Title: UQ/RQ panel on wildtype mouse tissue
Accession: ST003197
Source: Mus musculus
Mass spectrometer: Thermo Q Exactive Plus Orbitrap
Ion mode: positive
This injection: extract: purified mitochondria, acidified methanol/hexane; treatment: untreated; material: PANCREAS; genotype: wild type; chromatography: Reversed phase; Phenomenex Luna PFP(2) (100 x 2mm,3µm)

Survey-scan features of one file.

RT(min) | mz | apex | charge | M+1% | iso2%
0.07 | 815.681 | 8.9e4 | - | - | -
0.15 | 815.680 | 9.0e4 | - | - | -
0.32 | 815.680 | 8.8e4 | - | - | -
0.35 | 890.435 | 1.0e5 | - | - | -
0.39 | 890.435 | 9.1e4 | - | - | -
0.45 | 748.621 | 1.5e5 | - | - | -
0.46 | 791.572 | 3.8e5 | - | - | -
0.47 | 809.610 | 1.1e5 | - | - | -
0.47 | 720.588 | 2.6e5 | 1 | 53 | -
0.47 | 737.579 | 2.4e5 | - | - | -
0.48 | 788.617 | 1.7e7 | 1 | 49 | -
0.48 | 762.599 | 9.3e6 | 1 | 42 | 10
0.48 | 810.599 | 2.9e6 | 1 | 52 | 19
0.48 | 786.600 | 2.4e6 | 1 | 45 | -
0.48 | 790.635 | 2.1e6 | - | - | -
0.48 | 900.740 | 9.6e5 | 1 | 55 | 19
0.48 | 814.648 | 5.6e5 | 1 | 44 | -
0.48 | 834.610 | 5.5e5 | 1 | 54 | -
0.48 | 791.606 | 3.6e5 | - | - | -
0.48 | 727.545 | 1.3e5 | - | - | -
0.48 | 760.874 | 1.2e5 | 1 | 52 | -
0.48 | 744.569 | 1.1e5 | 1 | 50 | -
0.48 | 788.918 | 1.1e5 | 1 | 58 | -
0.48 | 788.856 | 1.0e5 | 1 | 44 | -
0.48 | 738.547 | 9.9e4 | 1 | 43 | -
0.48 | 792.552 | 1.6e6 | 1 | 49 | 17
0.48 | 768.553 | 1.2e6 | 1 | 49 | 15
0.48 | 746.605 | 6.8e5 | 1 | 46 | -
0.48 | 838.630 | 5.3e5 | 1 | 62 | -
0.48 | 926.756 | 3.1e5 | 1 | 59 | 19
0.48 | 816.659 | 2.3e5 | 1 | 31 | -
0.48 | 874.727 | 1.9e5 | 1 | 55 | -
0.48 | 806.571 | 1.3e5 | 1 | 54 | -
0.48 | 732.574 | 1.2e5 | 1 | 37 | -
0.48 | 760.293 | 9.6e4 | 1 | 58 | -
0.48 | 796.580 | 9.0e4 | 1 | 44 | -
0.48 | 718.541 | 3.5e5 | 1 | 42 | -
0.49 | 608.385 | 1.7e5 | 1 | 34 | -
0.49 | 652.411 | 1.2e5 | - | - | -
0.49 | 838.552 | 9.4e5 | - | - | -
0.50 | 812.545 | 3.4e5 | - | - | -
0.50 | 815.702 | 1.1e5 | - | - | -
0.51 | 791.548 | 4.3e5 | - | - | -
0.51 | 839.557 | 2.3e5 | - | - | -
0.51 | 748.621 | 9.0e4 | - | - | -
0.52 | 815.681 | 9.5e4 | 1 | 55 | 27
0.52 | 890.462 | 8.7e4 | - | - | -
0.62 | 812.529 | 3.2e5 | - | - | -
0.62 | 814.538 | 9.0e4 | - | - | -
0.64 | 724.528 | 2.1e5 | - | - | -
0.65 | 792.553 | 8.2e5 | - | - | -
0.65 | 750.542 | 3.0e5 | - | - | -
0.65 | 742.538 | 1.5e5 | - | - | -
0.65 | 793.556 | 3.9e5 | - | - | -
0.65 | 726.543 | 1.5e5 | - | - | -
0.66 | 812.544 | 3.3e5 | - | - | -
0.66 | 751.546 | 1.4e5 | - | - | -
0.66 | 725.530 | 9.6e4 | - | - | -
0.68 | 790.562 | 7.6e5 | - | - | -
0.71 | 860.516 | 1.5e5 | 1 | 43 | -
0.72 | 748.594 | 9.1e4 | - | - | -
0.73 | 835.623 | 8.6e4 | - | - | -
0.73 | 905.593 | 9.1e5 | - | - | -
0.73 | 834.595 | 1.5e5 | - | - | -
0.74 | 906.607 | 3.1e5 | - | - | -
0.74 | 925.510 | 1.3e5 | 1 | 56 | -
0.74 | 748.613 | 1.1e5 | - | - | -
0.74 | 790.610 | 7.2e5 | - | - | -
0.75 | 798.536 | 1.4e5 | 1 | 45 | 58
0.75 | 826.576 | 1.4e5 | - | - | -
0.75 | 902.569 | 1.3e5 | - | - | -
0.75 | 808.607 | 1.1e5 | - | - | -
0.75 | 748.594 | 9.4e4 | - | - | -
0.75 | 720.582 | 1.1e5 | - | - | -
0.76 | 839.559 | 2.0e5 | - | - | -
0.89 | 751.522 | 2.2e5 | 1 | 66 | 28
0.89 | 796.567 | 1.1e5 | 1 | 43 | -
0.89 | 773.493 | 8.5e4 | - | - | -
0.90 | 839.534 | 2.1e5 | - | - | -
0.92 | 815.680 | 8.8e4 | - | - | -
0.93 | 708.490 | 9.0e4 | - | - | -
0.94 | 664.462 | 1.5e5 | - | - | -
0.95 | 839.559 | 1.9e5 | - | - | -
0.96 | 820.600 | 9.3e4 | 1 | 52 | -
0.97 | 620.437 | 1.4e5 | 1 | 38 | -
0.98 | 839.533 | 2.1e5 | - | - | -
1.00 | 815.703 | 8.7e4 | - | - | -
1.01 | 732.546 | 2.0e5 | 1 | 45 | -
1.04 | 839.560 | 2.0e5 | - | - | -
1.04 | 688.520 | 3.1e5 | 1 | 37 | -
1.05 | 815.704 | 8.5e4 | - | - | -
1.06 | 718.539 | 4.4e5 | - | - | -
1.07 | 644.494 | 4.3e5 | 1 | 39 | 9
1.07 | 815.681 | 8.5e4 | - | - | -
1.07 | 748.594 | 9.1e4 | - | - | -
1.10 | 600.466 | 3.4e5 | 1 | 45 | 12
1.12 | 839.535 | 2.2e5 | - | - | -
1.13 | 812.523 | 3.0e5 | - | - | -
1.13 | 651.220 | 3.7e5 | 1 | 40 | 10
1.15 | 748.607 | 8.7e4 | - | - | -
